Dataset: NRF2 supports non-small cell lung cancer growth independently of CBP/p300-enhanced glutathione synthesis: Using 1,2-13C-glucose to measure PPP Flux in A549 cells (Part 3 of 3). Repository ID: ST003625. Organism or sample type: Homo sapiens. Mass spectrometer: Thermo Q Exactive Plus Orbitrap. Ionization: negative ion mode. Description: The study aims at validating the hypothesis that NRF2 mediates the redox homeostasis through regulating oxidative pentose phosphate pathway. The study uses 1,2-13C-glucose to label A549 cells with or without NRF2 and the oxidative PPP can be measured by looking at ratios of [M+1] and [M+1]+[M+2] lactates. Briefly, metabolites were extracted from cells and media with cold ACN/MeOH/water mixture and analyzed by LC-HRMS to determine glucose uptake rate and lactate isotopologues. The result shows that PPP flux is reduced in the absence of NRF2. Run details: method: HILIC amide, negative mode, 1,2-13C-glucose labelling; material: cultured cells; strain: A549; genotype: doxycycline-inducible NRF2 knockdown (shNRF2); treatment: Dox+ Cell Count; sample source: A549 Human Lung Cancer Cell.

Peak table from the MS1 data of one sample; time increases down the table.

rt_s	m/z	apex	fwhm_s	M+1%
290	387.045	7.0e5	3	17
290	226.035	6.5e5	2	24
290	445.024	5.4e5	2	-
290	75.771	4.7e5	2	-
290	241.083	3.5e5	2	-
290	521.019	3.2e5	2	-
290	136.023	1.0e6	3	-
290	423.043	9.9e5	2	15
290	443.071	9.6e5	3	-
290	465.085	4.3e5	2	-
290	565.120	4.0e5	3	-
290	136.963	3.2e5	5	-
291	102.055	8.8e5	17	-
291	229.083	3.9e5	3	-
291	568.130	3.5e5	3	-
291	569.134	3.3e5	2	-
291	491.083	1.9e6	2	19
291	235.056	1.0e6	2	18
291	265.043	6.2e5	3	-
291	567.126	5.1e5	3	-
291	254.900	3.0e6	3	-
291	489.077	2.3e6	2	19
291	325.035	9.2e5	2	-
291	225.008	5.3e5	2	-
291	257.907	3.9e5	2	-
291	232.952	3.8e5	3	-
291	137.026	3.3e5	3	-
291	141.070	3.3e5	3	-
291	291.971	3.2e5	2	-
291	141.010	3.1e5	3	-
292	333.059	3.7e6	2	13
292	256.907	2.8e6	3	-
292	89.023	2.4e6	11	-
292	312.964	1.4e6	2	-
292	310.957	8.9e5	2	-
292	314.971	6.3e5	2	-
292	340.968	4.1e5	2	-
292	134.894	3.7e5	4	-
292	234.959	3.5e5	3	-
292	138.970	3.3e5	9	-
292	186.992	4.5e6	3	-
292	266.900	3.4e6	2	-
292	268.907	2.6e6	2	-
292	324.964	2.5e6	2	-
292	334.958	1.7e6	1	-
292	322.958	1.6e6	1	10
292	326.971	9.5e5	2	-
292	284.911	8.5e5	2	-
292	244.952	8.2e5	3	-
292	354.975	7.8e5	1	-
292	338.971	7.2e5	2	-
292	342.975	6.6e5	1	-
292	352.968	6.1e5	1	-
292	286.918	6.0e5	2	-
292	61.017	4.9e6	9	-
292	336.964	2.2e6	2	-
292	246.959	5.8e5	2	-
292	148.964	5.7e5	3	-
292	150.970	4.0e5	2	-
292	98.955	4.3e6	1	-
292	117.009	5.9e5	3	-
293	284.960	2.2e6	3	-
293	261.020	2.1e6	2	8
293	271.046	4.0e5	3	-
293	592.047	3.1e5	2	-
293	282.953	3.1e6	2	6
293	289.068	1.7e6	2	11
293	445.053	1.2e6	2	39
293	212.971	7.4e5	2	-
293	271.057	7.3e5	2	-
293	268.945	5.2e5	2	-
293	216.909	4.3e5	2	-
293	344.029	3.8e5	2	-
293	178.962	3.6e5	2	-
293	570.065	4.3e6	3	-
293	196.923	4.1e6	2	-
293	571.068	3.3e6	3	38
293	174.937	2.4e6	2	-
293	387.035	2.0e6	2	13
293	566.051	1.4e6	3	-
293	97.958	1.4e6	2	-
293	565.048	1.3e6	3	-
293	176.916	1.2e6	2	-
293	196.885	1.1e6	3	-
293	196.931	8.6e5	2	-
293	195.926	8.4e5	2	-
293	589.037	6.6e5	3	-
293	63.007	6.3e5	3	-
293	73.028	6.2e5	87	-
293	79.956	5.0e5	2	-
293	216.918	4.6e5	3	-
294	259.022	3.9e6	3	-
294	307.996	7.9e5	2	-
294	253.946	4.9e5	2	-
294	590.040	4.6e5	3	-
294	289.986	4.5e5	1	-
294	225.003	4.0e5	4	-
294	591.043	3.5e5	2	-
294	329.978	3.3e5	1	-
294	192.017	2.9e6	2	6
294	232.010	2.7e6	3	6
294	421.065	1.6e6	2	12
294	91.030	1.1e6	5	-
294	308.006	9.8e5	2	-
294	120.980	9.2e5	2	-
294	329.988	6.0e5	3	-
294	443.047	3.0e5	2	-
294	356.990	2.3e6	2	10
294	360.024	1.4e6	2	17
294	133.008	5.2e5	4	-
294	163.051	4.7e5	6	-
294	428.029	4.0e5	7	-
294	431.018	3.2e5	3	-
295	117.009	9.4e5	2	-
295	90.046	6.0e5	8	-
295	210.991	5.4e5	3	-
295	103.030	4.8e5	8	-
295	429.012	3.6e5	3	-
295	158.938	8.8e5	16	-
295	310.088	3.8e5	3	-
295	61.017	4.9e6	3	-
295	360.955	1.3e6	2	15
295	262.057	9.0e5	2	-
295	254.900	8.2e5	3	-
295	89.023	2.8e6	4	-
295	209.009	2.3e6	3	12
295	203.067	1.0e6	3	19
295	297.003	7.7e5	2	-
295	218.030	6.3e5	2	-
295	250.046	5.1e5	3	-
295	266.020	5.0e5	3	-
295	133.008	4.9e5	2	-
295	244.976	4.2e5	2	-
295	184.037	4.0e5	3	-
295	174.040	3.6e5	3	-
295	190.998	3.3e5	3	-
296	116.071	2.0e6	18	6
296	101.023	1.1e6	20	-
296	165.018	1.1e6	5	-
296	91.030	1.0e6	1	-
296	233.030	5.4e5	4	-
296	179.019	3.5e5	5	-
296	131.090	3.4e5	43	-
296	125.023	3.2e5	3	-
296	273.986	3.2e5	3	-
296	236.023	3.7e6	2	11
296	337.083	1.7e6	3	18
296	197.057	1.3e6	5	-
296	149.008	1.2e6	9	-
296	160.911	4.7e5	18	-
296	145.013	4.3e5	3	-
296	275.125	4.3e5	2	23
296	112.050	3.6e6	4	-
296	135.018	9.9e5	6	-
296	252.004	7.8e5	3	-
296	236.030	7.2e5	3	-
296	133.061	5.1e5	2	-
296	319.079	3.7e5	3	-
296	232.005	3.6e5	3	-
296	162.040	3.6e5	5	-
296	134.036	3.1e5	4	-
297	274.130	3.8e5	9	-
297	125.899	3.2e5	2	-
297	155.001	3.5e6	16	-
297	119.016	1.3e6	22	-
297	211.037	1.3e6	8	-
297	117.009	1.2e6	3	-
297	114.935	8.7e5	11	-
297	132.964	7.6e5	2	17
297	118.997	7.5e5	7	-
297	237.007	6.2e5	3	-
297	193.035	6.1e5	5	-
297	135.970	3.4e5	11	-
297	65.013	1.3e6	61	-
297	88.987	1.2e6	2	-
297	133.008	6.5e5	5	-
297	103.002	3.6e5	13	-
297	98.973	3.0e5	6	-
297	314.906	3.0e5	4	-
297	89.023	2.9e6	4	-
297	334.126	6.2e5	3	-
297	272.883	3.2e5	4	-
298	140.011	3.7e6	1	-
298	82.953	1.5e6	9	-
298	145.061	4.0e5	3	-
298	61.017	5.0e6	3	-
298	116.006	1.4e6	5	-
298	117.009	1.3e6	3	-
298	91.030	1.1e6	3	-
298	133.008	7.2e5	8	-
298	128.034	6.2e5	3	-
298	158.911	4.9e5	19	-
298	232.939	4.6e5	4	-
298	146.045	4.2e6	2	7
298	116.927	3.5e6	8	-
298	133.063	6.5e5	5	-
298	190.035	1.3e6	2	8
298	222.014	8.1e5	3	-
298	147.029	7.4e5	4	10
298	119.034	5.1e5	33	-
298	259.971	5.0e5	2	-
298	247.046	3.2e5	3	-
299	304.079	3.7e6	2	15
299	61.987	2.0e6	5	-
299	275.089	1.9e6	2	21
299	262.057	1.2e6	3	16
299	286.068	9.9e5	2	15
299	237.988	8.4e5	3	-
299	111.019	5.9e5	24	-
299	244.046	5.3e5	3	-
299	211.005	4.5e5	3	-
299	217.989	3.9e5	3	-
299	404.004	3.7e5	2	-
299	209.030	1.4e6	8	-
299	402.056	6.1e5	2	-
300	338.067	3.3e6	3	14
300	570.129	7.3e5	2	-
300	204.014	9.7e5	2	-
300	365.968	8.9e5	3	18
300	287.025	6.6e5	3	-
300	402.995	5.5e5	3	-
300	406.062	5.3e5	2	-
300	284.911	5.1e5	3	-
300	256.907	5.0e5	4	-
300	162.968	4.2e5	3	-
300	286.918	3.7e5	4	-
300	347.046	1.3e6	3	-
300	203.014	1.2e6	3	-
300	421.025	1.0e6	2	18
300	399.064	1.0e6	2	16
300	363.010	8.5e5	2	-
300	553.075	6.5e5	2	-
300	343.020	5.7e5	2	-
300	433.025	4.3e5	2	-
300	194.900	3.5e5	3	-
300	96.959	2.2e6	2	-
300	530.089	1.5e6	2	-
300	423.032	1.1e6	2	-
300	91.030	1.0e6	2	-
300	197.894	8.2e5	3	17
300	239.982	7.4e5	2	-
300	363.965	5.5e5	3	-
300	141.019	5.5e5	1	-
300	274.872	4.7e5	3	-
300	422.987	3.8e5	3	-
301	88.987	3.0e6	1	-
301	186.992	2.1e6	3	-
301	210.991	1.3e6	2	-
301	451.036	1.2e6	2	10
301	453.043	9.0e5	3	-
301	178.883	8.8e5	3	-
301	385.002	7.9e5	3	-
301	527.079	3.3e5	2	-
301	167.996	3.0e5	2	-
301	184.985	2.9e6	4	-
301	362.016	4.4e5	3	-
301	355.038	4.1e5	3	-
301	95.980	3.1e5	2	-
301	224.971	8.1e5	4	-
301	198.955	7.0e5	2	-
301	152.985	3.5e5	3	-
302	84.950	6.4e5	9	-
302	610.114	4.7e5	2	31
302	304.553	4.1e5	2	-
302	194.905	2.5e6	8	-
302	132.963	5.8e5	2	-
302	195.905	4.8e5	2	-
302	155.001	3.6e6	2	-
302	117.009	1.1e6	3	-
302	88.987	4.5e6	2	-
302	261.073	3.1e6	2	13
302	91.030	1.1e6	1	-
302	184.001	3.0e5	3	-
303	61.017	5.0e6	5	-
303	122.984	2.0e6	1	-
304	88.987	4.9e6	2	-
304	113.034	1.0e6	2	-
304	123.901	8.8e5	11	-
304	166.043	6.3e5	3	-
304	324.083	6.0e5	2	-
304	105.037	5.7e5	7	-
304	323.079	4.6e5	1	-
304	250.067	4.2e5	2	-
304	448.109	3.1e5	2	-
304	280.036	4.9e6	5	6
304	89.023	4.1e6	10	13
304	154.061	3.6e6	2	8
304	135.029	2.4e6	2	5
304	197.057	1.8e6	2	-
304	71.013	1.7e6	3	-
304	91.030	1.5e6	3	7
304	195.050	1.2e6	2	-
304	221.060	9.0e5	2	-
304	306.076	8.8e5	2	-
304	146.045	8.1e5	4	16
304	165.040	7.8e5	2	-
304	162.040	6.5e5	1	-
304	125.899	3.6e5	2	-
304	144.029	3.3e5	1	-
304	72.016	3.3e5	2	-
304	122.984	3.4e6	3	-
304	72.992	7.2e5	2	-
304	463.102	5.9e5	2	-
304	243.077	3.9e5	4	-
304	646.168	3.8e5	2	-
304	169.039	3.3e5	4	-
304	411.130	1.0e6	2	-
304	60.520	3.4e5	3	-
305	608.212	2.8e6	2	19
305	225.064	1.7e6	3	-
305	101.023	8.8e5	72	-
305	289.115	8.2e5	3	-
305	594.197	5.5e5	2	-
305	791.279	4.0e5	1	-
305	617.193	4.0e5	2	-
305	196.975	2.6e6	2	-
305	434.127	6.9e5	2	42
305	252.064	4.9e5	3	-
305	687.198	3.0e5	2	-
305	159.527	1.2e6	3	29
305	525.660	7.3e5	2	41
306	284.041	2.5e6	3	17
306	196.061	2.0e6	3	19
306	172.061	1.4e6	3	21
306	243.061	1.2e6	3	-
306	525.110	6.5e5	3	-
306	507.142	5.4e5	2	-
306	322.049	3.8e5	2	-
306	218.035	3.5e5	3	-
306	216.051	3.1e6	3	22
306	128.034	2.8e6	3	-
306	251.060	2.3e6	2	22
306	308.072	9.4e5	2	32
306	686.195	8.5e5	2	-
306	80.016	7.8e5	3	-
306	344.024	7.3e5	5	-
306	244.065	7.0e5	3	-
306	345.027	5.1e5	4	-
306	437.061	4.5e5	2	-
306	75.513	4.3e5	3	-
306	346.030	3.7e5	2	-
306	430.036	3.1e5	7	-
306	245.068	3.0e5	2	-
306	155.001	2.8e6	3	-
306	342.044	2.8e6	3	16
306	307.069	2.1e6	3	-
306	435.557	9.5e5	3	58
306	242.092	4.8e5	2	-
306	322.089	3.7e5	3	-
306	258.062	3.1e5	3	-
306	259.022	1.0e6	2	-
306	290.556	7.1e5	1	-
306	262.025	5.1e5	4	-
306	429.032	4.6e5	6	-
307	344.526	7.1e5	5	-
307	345.528	4.3e5	3	-
307	428.029	6.4e5	6	-
307	95.980	6.4e5	3	-
308	381.547	6.3e5	2	61
308	382.549	3.9e5	2	54
308	405.002	3.0e5	2	-
308	582.037	1.3e6	2	-
308	402.995	1.0e6	2	-
308	290.013	9.0e5	2	52
308	584.044	5.8e5	2	59
308	403.998	5.4e5	2	-
308	177.031	5.3e5	2	-
308	581.034	2.0e6	2	-
308	583.041	9.1e5	2	-
308	115.030	7.5e5	2	-
308	291.017	4.1e5	2	46
308	301.004	3.2e5	2	-
309	505.988	3.2e6	7	-
309	507.995	1.6e6	7	-
309	426.022	1.2e6	7	-
309	510.002	9.1e5	7	-
309	427.026	8.8e5	8	-
309	133.064	5.3e5	2	-
309	305.045	4.9e5	12	-
309	132.965	4.9e5	2	-
309	130.086	3.7e6	45	-
309	508.998	1.2e6	7	-
309	95.979	3.5e5	1	-
309	181.044	3.5e5	7	-
309	112.050	3.0e6	2	-
309	506.992	2.7e6	7	-
309	91.030	9.1e5	4	-
309	87.007	5.5e5	7	-
309	387.117	4.1e5	2	-
309	174.988	3.4e6	2	6
309	123.901	1.2e6	5	-
309	133.008	6.1e5	4	-
309	133.062	6.0e5	2	17
309	118.997	3.1e5	7	-
310	155.001	3.6e6	3	-
310	117.009	1.0e6	7	-
310	133.009	4.8e5	4	-
310	422.088	6.7e5	2	26
310	221.060	4.0e6	3	8
310	112.050	3.1e6	3	-
